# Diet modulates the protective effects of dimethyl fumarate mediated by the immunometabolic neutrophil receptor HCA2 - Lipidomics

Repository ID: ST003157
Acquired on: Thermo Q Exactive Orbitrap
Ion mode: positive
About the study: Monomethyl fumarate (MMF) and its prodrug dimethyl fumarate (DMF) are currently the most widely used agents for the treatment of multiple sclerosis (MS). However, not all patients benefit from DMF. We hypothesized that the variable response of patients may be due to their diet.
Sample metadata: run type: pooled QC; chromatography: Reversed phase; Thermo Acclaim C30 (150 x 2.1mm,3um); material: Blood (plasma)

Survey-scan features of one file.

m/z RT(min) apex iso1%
892.5812 7.39 2.9e5 91
870.5209 7.43 4.3e6 52
1582.0785 7.43 3.3e6 89
677.5578 7.43 2.0e6 31
1632.0951 7.43 1.9e6 113
818.5074 7.43 1.4e6 51
742.5356 7.43 1.4e6 50
784.5643 7.43 8.7e5 -
749.5544 7.43 8.1e5 53
703.8233 7.43 8.0e5 127
938.5061 7.43 6.4e5 47
1167.2958 7.43 5.4e5 120
889.6177 7.43 5.3e5 -
860.4907 7.43 4.8e5 -
764.5168 7.43 4.5e5 -
1217.3171 7.43 4.0e5 202
743.4606 7.43 3.1e5 -
1226.8041 7.43 2.7e5 -
820.5056 7.48 6.1e6 43
623.5018 7.48 4.1e6 47
727.5736 7.48 3.2e6 44
798.5619 7.48 2.8e6 47
1532.0611 7.48 2.2e6 87
1482.0467 7.48 1.8e6 82
768.4932 7.48 1.7e6 50
1460.0660 7.48 1.6e6 71
429.3714 7.48 1.3e6 28
1024.7043 7.48 1.2e6 95
888.4905 7.48 6.9e5 -
810.4769 7.48 5.9e5 -
848.5751 7.48 5.9e5 -
693.4453 7.48 5.6e5 -
956.4793 7.48 5.4e5 -
699.5398 7.48 5.0e5 -
689.1478 7.48 4.4e5 140
834.5205 7.48 4.4e5 -
573.4860 7.48 3.9e5 -
839.5990 7.48 3.9e5 -
1074.4823 7.48 3.4e5 -
812.4760 7.48 2.9e5 -
900.5565 7.53 1.6e6 43
1474.8384 7.53 1.5e6 -
837.4930 7.53 8.0e5 50
1496.8217 7.53 7.7e5 -
445.3660 7.53 6.3e5 -
883.5301 7.53 5.3e5 -
884.5330 7.53 5.0e5 -
826.5333 7.58 6.0e6 -
1508.0608 7.58 1.8e6 115
894.5209 7.58 7.7e5 -
1180.8078 7.58 3.8e5 -
675.1403 7.58 2.4e5 -
846.5207 7.64 8.0e6 52
721.5839 7.64 5.8e6 42
1534.0773 7.64 5.5e6 93
803.6013 7.64 4.1e6 46
880.5815 7.64 3.5e6 67
756.4807 7.64 3.0e6 -
1558.0775 7.64 2.9e6 126
814.5331 7.64 2.1e6 53
794.5088 7.64 1.9e6 51
1486.0794 7.64 1.8e6 96
756.4953 7.64 1.6e6 -
1249.7371 7.64 1.4e6 -
1002.6921 7.64 1.2e6 113
825.5839 7.64 1.2e6 -
824.5775 7.64 1.0e6 -
756.4603 7.64 9.7e5 -
1168.8088 7.64 8.1e5 99
836.4923 7.64 8.0e5 -
719.4591 7.64 6.6e5 -
674.8061 7.64 4.3e5 -
896.5358 7.69 1.1e7 55
1512.0958 7.69 5.1e6 92
844.5215 7.69 3.7e6 56
1206.3213 7.69 3.5e6 133
1609.6009 7.69 2.2e6 78
1652.0806 7.69 2.2e6 105
738.5038 7.69 2.1e6 49
1181.3135 7.69 2.0e6 123
1517.1006 7.69 1.9e6 -
1240.8201 7.69 1.8e6 -
980.6803 7.69 1.7e6 98
788.5191 7.69 1.7e6 45
1232.8370 7.69 1.7e6 -
964.5210 7.69 1.5e6 -
1702.0960 7.69 1.5e6 -
549.4868 7.69 1.4e6 56
804.0435 7.69 1.1e6 -
913.5253 7.69 9.2e5 -
1241.3198 7.69 9.0e5 -
1215.8097 7.69 8.9e5 108
1626.0704 7.69 8.1e5 88
1658.1079 7.69 7.8e5 -
886.5068 7.69 7.1e5 -
1601.0685 7.69 6.0e5 132
910.5502 7.69 5.8e5 -
865.6172 7.69 5.5e5 -
1650.0697 7.69 4.7e5 -
762.5643 7.69 4.5e5 -
598.4900 7.69 3.4e5 -
1608.0926 7.76 3.0e6 108
734.5749 7.76 2.3e6 -
692.5216 7.76 1.9e6 52
958.6646 7.76 1.2e6 114
1218.8218 7.76 1.1e6 63
887.5111 7.76 6.8e5 -
1270.3086 7.76 4.8e5 -
1205.3137 7.76 4.6e5 123
818.5666 7.81 7.4e6 47
764.5575 7.81 3.7e6 57
741.5520 7.81 2.1e6 -
1710.0596 7.81 1.7e6 -
1193.3134 7.81 7.3e5 187
1674.0719 7.81 5.8e5 102
881.5130 7.87 8.9e6 57
859.5304 7.87 8.4e6 49
903.4964 7.87 3.8e6 48
1639.0666 7.87 1.7e6 76
1616.0735 7.87 1.5e6 -
1719.0613 7.87 1.4e6 69
1735.0837 7.87 1.3e6 104
1675.5728 7.87 5.8e5 105
1560.0948 7.91 5.9e6 89
1641.0865 7.91 5.9e6 107
1610.1073 7.91 5.6e6 90
718.5368 7.91 4.9e6 38
1663.0670 7.91 4.2e6 79
1685.0503 7.91 2.6e6 120
715.5746 7.91 1.5e6 -
1598.6099 7.91 1.4e6 -
1087.6843 7.91 1.3e6 -
1194.3213 7.91 1.2e6 96
1636.5842 7.91 1.2e6 -
936.6519 7.91 1.1e6 135
1245.3021 7.91 9.5e5 -
714.5063 7.91 8.0e5 -
782.3235 7.91 6.1e5 -
1686.5647 7.91 4.8e5 -
792.0414 7.91 4.6e5 -
1538.1120 7.97 8.2e6 101
1667.1051 7.97 4.8e6 87
1195.3289 7.97 4.8e6 125
820.5234 7.97 4.1e6 47
586.4365 7.97 2.7e6 -
1182.8249 7.97 2.3e6 88
738.5411 7.97 2.2e6 59
1207.8325 7.97 2.0e6 68
1654.0950 7.97 2.0e6 100
1711.0696 7.97 2.0e6 86
805.0518 7.97 1.9e6 45
1208.3324 7.97 1.4e6 101
1649.5954 7.97 1.3e6 -
889.5253 7.97 1.2e6 52
1599.1170 7.97 1.1e6 76
794.0562 7.97 1.1e6 -
745.4793 7.97 9.9e5 -
1573.5992 7.97 8.9e5 207
1624.5850 7.97 8.7e5 95
1630.0846 7.97 8.7e5 -
841.6169 7.97 8.5e5 47
1229.3232 7.97 8.4e5 143
1648.0850 7.97 8.3e5 158
790.5719 7.97 7.8e5 71
1230.8240 7.97 6.8e5 -
1671.0875 7.97 6.5e5 91
1623.0915 7.97 6.2e5 145
1699.0678 7.97 5.4e5 -
902.5734 8.02 1.2e7 55
872.5365 8.02 8.7e6 47
907.5297 8.02 4.2e6 55
885.5459 8.02 3.8e6 73
1638.1478 8.02 2.6e6 89
764.5218 8.02 2.5e6 53
1617.0904 8.02 2.1e6 106
1550.1113 8.02 2.0e6 100
1660.1300 8.02 1.9e6 -
664.5270 8.02 1.7e6 53
929.5088 8.02 1.5e6 41
810.5983 8.02 1.4e6 66
1572.0949 8.02 1.3e6 142
914.6364 8.02 9.8e5 100
804.4717 8.02 8.7e5 -
911.6153 8.02 6.1e5 -
1705.0525 8.02 5.9e5 -
1743.0499 8.02 5.3e5 -
1525.1190 8.02 4.5e5 -
1613.5876 8.02 3.9e5 -
852.5580 8.07 7.9e6 47
790.5340 8.07 3.7e6 63
857.5182 8.07 2.9e6 70
835.5314 8.07 2.6e6 -
879.4957 8.07 1.6e6 50
940.5218 8.07 1.4e6 43
718.5818 8.07 1.0e6 -
779.6040 8.07 8.0e5 -
1008.5117 8.07 6.7e5 -
862.5064 8.07 6.3e5 -
947.4814 8.07 5.4e5 -
892.6262 8.07 4.7e5 -
804.6271 8.07 4.5e5 -
878.5668 8.13 6.0e6 56
507.4013 8.13 2.1e6 -
690.5398 8.13 5.9e5 -
829.6785 8.13 4.5e5 -
601.5183 8.18 9.1e6 44
816.5499 8.18 3.8e6 48
1476.8564 8.18 3.0e6 80
882.5986 8.18 2.1e6 57
884.5344 8.18 1.4e6 -
822.5258 8.18 1.4e6 46
1495.8867 8.18 5.6e5 -
256.2989 8.18 2.5e5 -
740.5588 8.22 8.2e6 48
623.5028 8.22 7.9e6 45
846.5218 8.22 6.6e6 49
839.5525 8.22 3.7e6 54
714.5419 8.22 1.2e6 -
524.3706 8.22 3.0e5 -
759.5606 8.27 6.6e6 16
816.5889 8.27 4.3e6 53
740.5220 8.27 2.9e6 58
834.5262 8.27 2.4e6 -
756.4815 8.27 1.9e6 -
794.5100 8.27 1.7e6 -
922.5525 8.27 1.2e6 -
1536.0863 8.27 1.2e6 -
1549.0990 8.27 8.4e5 -
801.5798 8.27 6.5e5 -
805.6187 8.33 9.9e6 -
896.5349 8.33 9.5e6 45
1610.1110 8.33 7.7e6 91
827.5968 8.33 2.4e6 -
649.5167 8.33 2.1e6 -
2038.8956 8.38 7.9e6 35
2441.6807 8.38 7.7e6 66
1550.1108 8.38 5.7e6 97
1576.1275 8.38 5.3e6 112
766.5729 8.38 4.9e6 50
1179.8328 8.38 4.6e6 128
1623.1148 8.38 4.4e6 119
1231.3330 8.38 4.1e6 -
1220.3405 8.38 3.8e6 95
1574.1134 8.38 2.9e6 -
1485.1299 8.38 2.5e6 -
1459.1192 8.38 2.4e6 -
1703.0986 8.38 2.0e6 -
845.5234 8.38 1.7e6 -
2014.3920 8.38 1.6e6 110
2416.6756 8.38 1.5e6 -
1651.0862 8.38 1.2e6 161
1986.3934 8.44 9.7e6 68
1986.8957 8.44 9.0e6 -
1572.6228 8.44 6.7e6 46
1635.6163 8.44 5.4e6 62
2037.3901 8.44 5.4e6 216
685.5612 8.44 4.2e6 -
1582.6125 8.44 4.1e6 174
2039.3978 8.44 4.1e6 -
2026.3910 8.44 3.7e6 122
1963.9032 8.44 3.5e6 -
1571.6192 8.44 3.2e6 -
716.5547 8.44 3.0e6 -
1428.1221 8.44 2.9e6 -
1976.4056 8.44 2.9e6 -
807.6948 8.44 2.5e6 -
790.5771 8.44 2.4e6 -
2339.6746 8.44 2.3e6 -
2050.3968 8.44 2.1e6 157
1601.1185 8.44 1.9e6 -
2366.6785 8.44 1.8e6 -
2019.8869 8.44 1.8e6 -
2014.8932 8.44 1.6e6 -
1233.8463 8.44 1.6e6 -
1668.1059 8.44 1.1e6 -
1535.1566 8.50 1.0e7 104
776.5772 8.50 8.7e6 45
1596.1267 8.50 3.8e6 99
1596.6225 8.50 3.2e6 117
2051.8999 8.50 3.1e6 -
1245.3462 8.50 2.9e6 -
1647.1191 8.50 1.9e6 -
1998.8877 8.50 1.8e6 -
2000.8983 8.50 1.7e6 138
1546.1162 8.50 1.5e6 97
1664.1594 8.57 1.1e7 112
802.5940 8.57 5.3e6 52
1557.1291 8.57 3.8e6 95
1630.1045 8.57 2.2e6 -
1604.0881 8.57 2.1e6 -
1629.0943 8.57 9.0e5 -
737.6396 8.62 1.0e7 -
728.5189 8.62 9.7e6 42
1560.0930 8.62 8.1e6 106
599.5020 8.62 7.3e6 49
1400.8243 8.62 2.9e6 -
625.5177 8.67 7.0e6 -
841.5676 8.67 3.4e6 -
826.5952 8.67 2.3e6 -
1488.0948 8.73 7.4e6 89
1520.2051 8.73 5.6e6 94
2319.6690 8.73 4.6e6 -
1606.0994 8.73 3.2e6 83
872.5362 8.73 3.1e6 -
1485.1360 8.73 3.0e6 53
613.5184 8.73 2.9e6 -
2343.6676 8.79 9.2e6 73
2367.6712 8.79 7.7e6 -
623.5033 8.79 7.5e6 -
2344.1692 8.79 6.6e6 -
2356.6767 8.79 5.9e6 220
1586.6119 8.79 4.5e6 138
1184.3390 8.79 4.5e6 103
1195.8317 8.79 4.4e6 86
1941.8966 8.79 4.0e6 -
1954.3924 8.79 3.7e6 176
1976.8871 8.79 3.2e6 249
2349.1897 8.79 3.1e6 -
1951.8916 8.79 1.8e6 -
2359.6981 8.85 8.7e6 79
2381.6821 8.85 8.3e6 -
2346.1870 8.85 8.3e6 275
2357.1773 8.85 7.6e6 170
1575.1169 8.85 6.5e6 173
1965.8953 8.85 6.1e6 221
1592.5966 8.85 3.4e6 -
575.5019 8.85 3.2e6 -
2355.6775 8.85 2.5e6 -
2382.1793 8.91 9.6e6 -
1551.1258 8.91 5.6e6 -
1969.9157 8.91 5.5e6 -
1990.3964 8.91 5.1e6 136
1573.0986 8.91 5.0e6 74
2003.4039 8.91 4.7e6 -
2393.6849 8.91 4.2e6 213
1599.1192 8.91 4.1e6 107
1605.0958 8.91 3.1e6 -
2331.6807 8.91 2.4e6 180
2352.6679 8.91 1.7e6 -
1208.8380 8.91 1.5e6 -
1983.8869 8.91 1.4e6 -
1563.1127 8.97 1.2e7 -
2333.1806 8.97 4.3e6 98
1563.6211 8.97 3.5e6 -
1490.1112 9.02 1.1e7 75
2325.7117 9.02 6.4e6 -
2321.1770 9.02 6.1e6 -
1932.9174 9.02 5.9e6 -
2320.6668 9.02 4.7e6 -
601.5179 9.02 3.8e6 44
1502.1140 9.02 2.5e6 -
2296.1712 9.06 1.2e7 270
705.5880 9.06 1.0e7 45
1908.4121 9.06 1.0e7 -
1516.9704 9.06 8.2e6 -
1908.9084 9.06 7.7e6 -
2300.2000 9.06 6.6e6 143
1922.4111 9.06 2.3e6 -
1516.9302 9.12 1.1e7 -
758.6812 9.12 9.3e6 47
1568.5919 9.12 8.3e6 -
1527.1122 9.12 7.8e6 167
1916.8975 9.12 7.0e6 194
379.0268 9.12 5.7e6 -
379.2775 9.12 4.9e6 -
1580.0863 9.12 3.7e6 -
1148.3360 9.12 3.3e6 152
1580.6040 9.12 3.0e6 123
1929.3886 9.12 2.7e6 309
2321.6833 9.18 1.1e7 211
2322.1839 9.18 1.0e7 233
1540.6233 9.18 9.1e6 72
2308.6785 9.18 8.7e6 191
1159.3310 9.18 6.5e6 131
1933.4115 9.18 6.0e6 -
796.5219 9.18 3.9e6 46
1942.3928 9.18 3.6e6 276
2688.9647 9.18 3.2e6 -
2314.6759 9.18 3.1e6 -
1956.9180 9.24 1.2e7 65
1577.6353 9.24 1.1e7 64
2349.7078 9.24 1.0e7 -
1619.1842 9.24 9.7e6 -
1172.3393 9.24 8.4e6 119
2348.1972 9.24 7.5e6 157
1582.1044 9.24 7.1e6 105
2334.6938 9.24 6.3e6 168
1968.9208 9.24 5.6e6 127
2326.7045 9.24 5.1e6 58
1566.6415 9.24 4.7e6 -
1955.4060 9.24 3.8e6 -
1576.6235 9.24 3.7e6 -
1173.8444 9.24 3.6e6 98
1933.9088 9.24 3.5e6 -
1946.9124 9.24 3.0e6 -
1948.8934 9.24 2.9e6 -
651.5317 9.24 2.5e6 -
2352.1836 9.24 1.7e6 -
1578.1411 9.31 1.0e7 66
770.5670 9.31 1.0e7 42
